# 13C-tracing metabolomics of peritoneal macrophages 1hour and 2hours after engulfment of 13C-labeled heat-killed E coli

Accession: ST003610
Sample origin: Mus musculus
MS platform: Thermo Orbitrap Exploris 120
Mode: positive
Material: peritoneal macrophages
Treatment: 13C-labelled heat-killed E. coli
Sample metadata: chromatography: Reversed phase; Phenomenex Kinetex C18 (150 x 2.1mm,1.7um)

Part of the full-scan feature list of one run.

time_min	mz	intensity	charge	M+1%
0.55	272.942	1.0e5	-	-
0.55	100.042	9.3e4	-	-
0.55	70.514	8.5e4	-	-
0.55	255.944	8.2e4	-	-
0.55	103.552	7.5e4	-	-
0.55	92.043	7.2e4	-	-
0.55	211.984	6.9e4	-	-
0.55	139.018	6.7e4	-	-
0.55	103.051	6.6e4	-	-
0.55	140.996	6.1e4	-	-
0.55	271.917	6.0e4	-	-
0.55	168.051	5.7e4	-	-
0.55	243.997	5.7e4	-	-
0.55	97.534	5.7e4	-	-
0.55	149.597	5.7e4	-	-
0.55	260.924	5.5e4	-	-
0.55	166.114	5.3e4	-	-
0.55	71.531	4.5e4	-	-
0.55	120.555	4.3e4	-	-
0.56	186.956	7.9e5	-	-
0.56	182.985	6.5e5	-	-
0.56	111.039	2.8e5	-	-
0.56	156.593	1.3e5	2	27
0.56	119.119	1.2e5	-	-
0.56	243.922	8.5e4	-	-
0.56	66.068	7.7e4	-	-
0.56	69.045	7.2e4	-	-
0.56	82.014	6.3e4	-	-
0.56	72.009	5.9e4	-	-
0.56	103.123	5.3e4	-	-
0.56	232.928	4.5e4	-	-
0.56	109.579	8.9e5	-	-
0.56	117.576	8.6e5	-	-
0.56	234.145	6.9e5	1	10
0.56	258.145	5.1e5	1	12
0.56	124.584	5.0e5	-	-
0.56	138.089	4.2e5	-	-
0.56	115.579	4.0e5	-	-
0.56	275.171	3.2e5	-	-
0.56	108.571	2.4e5	-	-
0.56	68.576	2.0e5	-	-
0.56	138.581	1.9e5	-	-
0.56	261.156	1.7e5	-	-
0.56	100.033	8.3e4	-	-
0.56	159.965	8.2e4	-	-
0.56	267.629	8.2e4	-	-
0.56	103.073	7.9e4	-	-
0.56	114.103	6.9e4	-	-
0.56	108.140	6.5e4	-	-
0.56	166.600	5.9e4	-	-
0.56	92.541	5.0e4	-	-
0.56	205.617	4.6e4	-	-
0.56	241.118	4.3e4	-	-
0.57	122.587	8.1e5	-	-
0.57	262.151	7.1e5	-	-
0.57	131.129	6.5e5	-	-
0.57	232.140	6.1e5	-	-
0.57	248.160	5.4e5	-	-
0.57	115.087	4.8e5	-	-
0.57	276.155	4.7e5	1	13
0.57	131.579	4.2e5	-	-
0.57	163.084	3.3e5	-	-
0.57	213.098	3.2e5	-	-
0.57	206.119	2.8e5	-	-
0.57	123.582	2.6e5	-	-
0.57	122.058	2.4e5	-	-
0.57	289.162	2.3e5	-	-
0.57	270.120	2.3e5	-	-
0.57	138.587	2.1e5	-	-
0.57	163.108	1.9e5	-	-
0.57	129.102	1.8e5	-	-
0.57	129.582	1.6e5	-	-
0.57	262.140	1.6e5	-	-
0.57	135.143	1.4e5	-	-
0.57	131.082	1.3e5	-	-
0.57	122.574	1.3e5	-	-
0.57	272.135	1.3e5	-	-
0.57	116.574	1.2e5	-	-
0.57	113.053	1.2e5	-	-
0.57	114.061	1.2e5	-	-
0.57	286.151	1.2e5	-	-
0.57	149.953	1.1e5	-	-
0.57	303.178	1.1e5	-	-
0.57	123.088	1.1e5	-	-
0.57	118.078	9.8e4	-	-
0.57	134.139	9.4e4	-	-
0.57	244.129	9.1e4	-	-
0.57	152.092	8.1e4	-	-
0.57	192.976	7.3e4	-	-
0.57	151.950	6.4e4	-	-
0.57	114.972	6.0e4	-	-
0.57	116.071	9.1e5	-	-
0.57	138.114	7.2e5	-	-
0.57	188.176	7.0e5	1	10
0.57	246.156	4.7e5	1	11
0.57	276.167	4.5e5	-	-
0.57	257.124	3.5e5	-	-
0.57	143.579	3.1e5	-	-
0.57	136.106	2.7e5	-	-
0.57	325.161	2.4e5	-	-
